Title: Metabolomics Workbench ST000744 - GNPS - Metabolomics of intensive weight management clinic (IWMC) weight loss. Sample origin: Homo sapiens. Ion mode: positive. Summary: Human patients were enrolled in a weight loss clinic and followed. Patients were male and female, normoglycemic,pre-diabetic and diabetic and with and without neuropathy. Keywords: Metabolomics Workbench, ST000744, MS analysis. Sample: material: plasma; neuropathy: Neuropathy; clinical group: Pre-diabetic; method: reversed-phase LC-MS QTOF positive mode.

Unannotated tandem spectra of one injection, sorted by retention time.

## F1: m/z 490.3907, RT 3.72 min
pic 55.0610 / 1.80
pic 83.0862 / 3.53
pic 100.1107 / 40.09
pic 204.9872 / 2.08
pic 307.1637 / 3.39
pic 318.1003 / 2.59
pic 473.2977 / 3.16
pic 490.3969 / 100.00

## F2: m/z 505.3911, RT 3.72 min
pic 59.0627 / 5.27
pic 89.0610 / 6.54
pic 133.0857 / 8.92
pic 177.1122 / 8.39
pic 221.1376 / 5.86
pic 362.2312 / 7.31
pic 447.3926 / 6.06
pic 496.8770 / 53.71
pic 497.3749 / 5.90
pic 505.3900 / 100.00

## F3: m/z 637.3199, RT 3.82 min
pic 59.0633 / 7.03
pic 301.1389 / 3.82
pic 337.0138 / 2.33
pic 359.3144 / 4.87
pic 469.1311 / 2.60
pic 525.1732 / 3.37
pic 581.2296 / 9.25
pic 581.2515 / 11.18
pic 601.4135 / 3.93
pic 637.3162 / 100.00

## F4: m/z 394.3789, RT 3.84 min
pic 59.0623 / 67.93
pic 149.0224 / 65.18
pic 150.0258 / 89.95
pic 151.0281 / 100.00
pic 152.0298 / 29.97
pic 167.0372 / 9.92
pic 168.0356 / 11.83
pic 169.0357 / 15.30
pic 195.1239 / 14.30
pic 394.3814 / 84.21

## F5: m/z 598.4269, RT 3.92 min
pic 405.3724 / 100.00
pic 470.3694 / 4.34
pic 509.3610 / 4.16
pic 527.4764 / 16.80
pic 545.3884 / 13.05
pic 545.4911 / 28.15
pic 563.5047 / 22.71
pic 581.4119 / 8.75
pic 581.5111 / 38.04

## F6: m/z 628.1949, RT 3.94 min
pic 223.0623 / 23.45
pic 266.9995 / 19.30
pic 281.0514 / 17.97
pic 297.0817 / 8.51
pic 341.0175 / 17.98
pic 355.0688 / 84.57
pic 371.1025 / 100.00
pic 429.0912 / 18.53
pic 445.1212 / 29.59
pic 628.1951 / 92.48

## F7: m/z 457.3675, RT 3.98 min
pic 173.0400 / 2.94
pic 207.1007 / 4.96
pic 285.1680 / 4.27
pic 303.2299 / 4.89
pic 352.3268 / 4.51
pic 397.2963 / 22.28
pic 416.2751 / 3.77
pic 422.3678 / 2.18
pic 440.3455 / 9.10
pic 457.3682 / 100.00

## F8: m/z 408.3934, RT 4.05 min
pic 149.0227 / 100.00
pic 167.0338 / 13.29
pic 279.1592 / 9.54
pic 391.2854 / 45.80

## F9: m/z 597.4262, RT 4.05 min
pic 279.2276 / 3.74
pic 317.1743 / 8.34
pic 526.4540 / 4.23
pic 544.4798 / 6.76
pic 562.5038 / 37.23
pic 579.5078 / 2.85
pic 580.4941 / 9.11
pic 580.5148 / 11.56
pic 588.8749 / 2.56
pic 597.4337 / 100.00

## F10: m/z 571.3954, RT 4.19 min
pic 301.1421 / 1.92
pic 383.3266 / 4.33
pic 413.2682 / 11.60
pic 489.4680 / 0.97
pic 490.4709 / 8.32
pic 500.4456 / 1.37
pic 518.4630 / 7.09
pic 536.4788 / 10.58
pic 554.4856 / 11.76
pic 571.4020 / 100.00

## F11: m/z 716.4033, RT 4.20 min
pic 119.0853 / 12.87
pic 271.1331 / 5.11
pic 285.1807 / 6.29
pic 431.2371 / 12.63
pic 563.3102 / 7.37
pic 565.3047 / 35.28
pic 565.3348 / 4.72
pic 699.3807 / 77.49
pic 699.4979 / 6.57
pic 716.4042 / 100.00

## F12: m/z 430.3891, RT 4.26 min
pic 98.0944 / 0.93
pic 116.1060 / 0.97
pic 138.1240 / 0.59
pic 156.1375 / 3.47
pic 174.1484 / 11.98
pic 297.2806 / 12.63
pic 395.3453 / 0.86
pic 412.3957 / 0.51
pic 413.3691 / 1.54
pic 430.3905 / 100.00
